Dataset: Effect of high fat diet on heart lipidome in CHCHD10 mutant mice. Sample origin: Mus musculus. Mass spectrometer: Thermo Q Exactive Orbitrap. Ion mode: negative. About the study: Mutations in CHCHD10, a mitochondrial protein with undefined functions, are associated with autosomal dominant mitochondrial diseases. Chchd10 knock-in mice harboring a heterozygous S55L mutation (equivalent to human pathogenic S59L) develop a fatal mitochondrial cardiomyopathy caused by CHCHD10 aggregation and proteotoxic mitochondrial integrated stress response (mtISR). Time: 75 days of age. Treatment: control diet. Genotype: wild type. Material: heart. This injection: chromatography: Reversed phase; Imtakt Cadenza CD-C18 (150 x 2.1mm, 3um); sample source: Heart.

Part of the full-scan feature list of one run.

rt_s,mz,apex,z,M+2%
1642,458.0282,6.8e4,-,-
1642,554.8922,6.5e4,-,-
1642,878.5947,6.3e4,1,-
1642,595.8607,5.7e4,-,-
1642,390.0405,5.4e4,-,-
1642,622.8798,5.4e4,-,-
1642,527.8728,5.3e4,-,-
1642,341.1097,4.4e4,-,-
1642,486.9048,4.3e4,-,-
1644,537.9023,2.7e5,1,-
1644,605.8906,2.7e5,1,-
1644,469.9140,2.0e5,-,-
1644,333.9388,1.4e5,-,-
1644,401.9262,1.2e5,-,-
1644,646.8584,1.2e5,-,-
1644,367.9073,7.9e4,-,-
1644,442.8950,7.7e4,-,-
1644,265.9511,7.5e4,-,-
1644,706.9409,7.1e4,1,32
1644,526.0155,6.9e4,1,-
1644,661.9912,6.8e4,-,-
1644,594.0031,6.5e4,-,-
1644,729.9791,6.2e4,-,-
1644,663.8491,5.9e4,-,-
1644,918.8098,5.7e4,-,-
1644,374.9074,5.6e4,-,-
1644,512.8791,5.3e4,-,-
1644,639.8578,5.2e4,-,-
1644,707.8461,5.1e4,-,-
1644,648.8562,4.8e4,-,-
1644,731.8359,4.8e4,-,-
1644,986.7987,4.7e4,-,-
1645,724.8745,6.0e5,1,5
1645,792.8622,4.5e5,1,-
1645,860.8498,2.9e5,1,-
1645,673.8776,2.2e5,-,-
1645,249.9786,2.1e5,-,-
1645,928.8378,1.9e5,-,-
1645,741.8653,1.8e5,-,-
1645,578.8704,1.5e5,-,-
1645,809.8516,1.5e5,-,-
1645,510.8825,1.2e5,-,-
1645,996.8253,1.2e5,-,-
1645,439.8894,1.2e5,-,-
1645,714.8455,1.2e5,-,-
1645,507.8767,1.1e5,-,-
1645,877.8400,1.0e5,-,-
1645,371.9016,1.0e5,-,-
1645,782.8340,9.7e4,-,-
1645,643.8521,9.7e4,-,-
1645,575.8647,8.9e4,-,-
1645,711.8395,8.8e4,-,-
1645,503.8825,8.6e4,1,-
1645,435.8949,8.5e4,1,-
1645,1064.8128,8.0e4,-,-
1645,850.8218,7.6e4,-,-
1645,945.8271,7.3e4,-,-
1645,779.8275,6.8e4,-,-
1645,306.9197,6.6e4,-,-
1645,571.8694,6.3e4,-,-
1645,238.9323,4.5e4,-,-
1646,740.8485,3.5e5,-,-
1646,808.8365,2.8e5,-,-
1646,235.9265,2.3e5,1,-
1646,876.8238,2.1e5,-,-
1646,944.8120,1.4e5,-,-
1646,582.8818,1.0e5,-,-
1646,1012.8003,9.9e4,1,-
1646,689.8518,9.6e4,-,-
1646,553.8760,8.2e4,-,-
1646,757.8389,8.2e4,-,-
1646,825.8266,6.6e4,-,-
1646,446.9069,6.4e4,-,-
1646,1080.7871,5.8e4,1,-
1646,650.8693,5.6e4,-,-
1646,718.8565,5.1e4,-,-
1646,685.8402,4.4e4,-,-
1646,600.8553,4.4e4,-,-
1646,594.8451,4.4e4,-,-
1647,604.8731,5.1e5,-,-
1647,536.8853,4.1e5,-,-
1647,672.8610,4.0e5,-,-
1647,468.8976,2.5e5,1,8
1647,400.9101,1.4e5,-,-
1647,621.8639,1.2e5,-,-
1647,688.8349,1.1e5,-,-
1647,756.8220,1.1e5,-,-
1647,332.9226,1.0e5,-,-
1647,514.8943,9.8e4,-,-
1647,552.8593,8.7e4,-,-
1647,824.8109,8.4e4,-,-
1647,892.7995,7.8e4,1,-
1647,378.9193,6.2e4,-,-
1647,866.8010,5.9e4,1,-
1647,396.8917,5.9e4,-,-
1647,730.8227,5.9e4,-,-
1647,766.8608,5.7e4,-,-
1647,960.7866,5.6e4,-,-
1647,662.8343,5.4e4,-,-
1647,630.8878,5.4e4,-,-
1647,934.7883,5.2e4,1,-
1647,760.8453,5.2e4,-,-
1647,485.8882,5.0e4,-,-
1647,606.8717,4.6e4,-,-
1648,620.8472,1.0e5,-,-
1648,798.8122,5.9e4,-,-
1648,698.8743,5.3e4,-,-
1648,692.8573,4.9e4,-,-
1650,624.8696,6.5e4,-,-
1650,556.8819,5.3e4,-,-
1650,458.8805,5.2e4,-,-
1650,594.8579,4.9e4,-,-
1650,882.7787,4.6e4,1,-
1650,746.8050,4.5e4,-,-
1650,814.7897,4.4e4,-,-
1651,322.9051,5.3e4,-,-
1651,526.8702,5.2e4,-,-
1651,254.9175,5.1e4,-,-
1651,390.8921,4.9e4,-,-
1652,766.5417,2.2e5,1,-
1652,854.5941,2.0e5,1,25
1652,804.5786,1.9e5,1,14
1652,832.6096,9.2e4,-,-
1652,774.5468,9.1e4,-,-
1652,858.5283,4.6e4,1,-
1653,885.5526,4.4e5,1,21
1653,790.5416,3.0e5,1,-
1653,802.5630,2.4e5,1,-
1653,878.5946,2.3e5,1,-
1653,762.5103,2.2e5,1,-
1653,746.5156,1.9e5,-,-
1653,747.5203,1.7e5,1,-
1653,788.5247,1.7e5,-,-
1653,830.5946,1.3e5,1,-
1653,828.5775,1.2e5,1,-
1653,764.5252,1.0e5,1,-
1653,861.5518,7.6e4,-,-
1653,581.5281,5.9e4,1,-
1653,772.5313,5.9e4,-,-
1653,575.5403,5.5e4,1,-
1653,773.5389,4.9e4,-,-
1655,826.5632,2.1e5,1,-
1655,850.5631,2.0e5,1,-
1655,852.5773,1.3e5,1,-
1655,834.5315,1.0e5,1,-
1664,354.0623,8.0e4,1,-
1666,346.0567,2.0e5,1,-
1670,347.0408,8.3e4,-,-
1720,476.8614,5.8e4,1,-
1728,1447.9692,5.9e4,1,77
1730,372.9024,6.2e4,1,-
1731,321.9049,5.3e4,-,-
1734,414.8908,5.9e4,-,-
1735,242.9440,6.5e4,-,-
1736,304.9148,2.5e5,1,-
1739,310.9319,4.5e4,-,-
1744,434.8730,5.8e4,-,-
